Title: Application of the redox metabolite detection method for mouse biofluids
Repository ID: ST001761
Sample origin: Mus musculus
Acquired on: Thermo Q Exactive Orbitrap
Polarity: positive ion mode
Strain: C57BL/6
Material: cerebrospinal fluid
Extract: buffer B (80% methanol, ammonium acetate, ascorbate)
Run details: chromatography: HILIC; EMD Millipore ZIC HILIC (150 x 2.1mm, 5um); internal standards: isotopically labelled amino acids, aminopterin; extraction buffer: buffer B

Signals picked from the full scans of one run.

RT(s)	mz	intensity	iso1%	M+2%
689	195.974	2.0e4	-	-
689	166.046	2.0e4	-	-
689	405.299	1.8e4	-	-
689	317.149	1.8e4	-	-
689	117.102	1.7e4	-	-
691	351.066	3.4e4	-	-
691	244.932	3.3e4	-	-
691	206.067	3.0e4	-	-
691	274.910	2.6e4	-	-
691	304.899	2.4e4	-	-
691	600.519	2.2e4	-	-
691	280.162	2.1e4	-	-
691	197.008	2.1e4	-	-
691	218.895	2.0e4	-	-
691	539.162	1.6e4	-	-
691	448.349	1.6e4	-	-
694	214.939	3.4e4	-	-
694	612.181	2.8e4	-	-
694	464.143	2.7e4	-	-
694	185.153	2.1e4	-	-
694	225.196	1.9e4	-	-
696	265.111	4.4e4	-	-
696	521.381	3.8e4	-	-
696	535.264	2.9e4	-	-
696	468.389	2.7e4	-	-
696	102.091	2.5e4	-	-
696	211.169	2.4e4	-	-
696	570.456	2.2e4	-	-
696	237.169	1.9e4	-	-
696	99.055	1.6e4	-	-
698	196.941	6.8e4	-	-
698	230.916	5.6e4	-	-
698	190.924	4.1e4	-	-
698	415.211	3.8e4	-	-
698	195.025	3.6e4	-	-
698	165.088	3.3e4	-	-
698	252.159	3.3e4	-	-
698	268.925	3.1e4	-	-
698	191.958	3.1e4	-	-
698	172.922	2.7e4	-	-
698	167.154	2.3e4	-	-
698	107.070	2.3e4	-	-
698	526.431	2.2e4	-	-
698	187.096	1.5e4	-	-
700	217.007	7.8e4	-	-
700	232.984	6.9e4	-	-
700	231.950	4.5e4	-	-
700	215.973	3.5e4	-	-
700	83.060	3.4e4	-	-
700	178.123	2.9e4	-	-
700	134.966	2.9e4	-	-
700	394.352	2.9e4	-	-
700	185.117	2.5e4	-	-
700	296.887	2.3e4	-	-
700	125.107	2.2e4	-	-
700	127.112	2.1e4	-	-
700	174.946	2.0e4	-	-
700	277.179	1.9e4	-	-
700	122.071	1.7e4	-	-
700	141.139	1.5e4	-	-
702	175.144	4.8e4	-	-
702	210.196	3.6e4	-	-
702	211.002	2.9e4	-	-
702	361.365	2.4e4	-	-
702	226.097	2.3e4	-	-
702	229.199	1.6e4	-	-
705	221.149	4.6e4	-	-
705	240.142	2.7e4	-	-
705	449.366	2.7e4	-	-
705	160.120	2.5e4	-	-
705	123.080	2.3e4	-	-
705	275.258	1.6e4	-	-
707	183.965	4.1e4	-	-
707	304.299	2.7e4	-	-
707	166.097	2.5e4	-	-
707	236.113	2.4e4	-	-
707	167.081	2.2e4	-	-
709	613.158	7.1e4	-	-
709	310.086	6.9e4	-	-
709	641.148	6.4e4	-	-
709	140.118	3.2e4	-	-
709	408.272	3.0e4	-	-
709	488.300	2.8e4	-	-
709	183.102	2.7e4	-	-
709	252.123	2.6e4	-	-
709	340.267	2.6e4	-	-
709	221.008	2.5e4	-	-
709	198.112	2.5e4	-	-
709	374.062	2.3e4	-	-
709	244.190	2.2e4	-	-
709	184.949	2.0e4	-	-
711	218.974	5.6e4	-	-
711	180.894	5.1e4	-	-
711	244.023	5.1e4	-	-
711	202.997	4.5e4	-	-
711	236.985	4.4e4	-	-
711	437.345	3.6e4	-	-
711	465.376	3.2e4	-	-
711	253.179	3.2e4	-	-
711	278.861	3.0e4	-	-
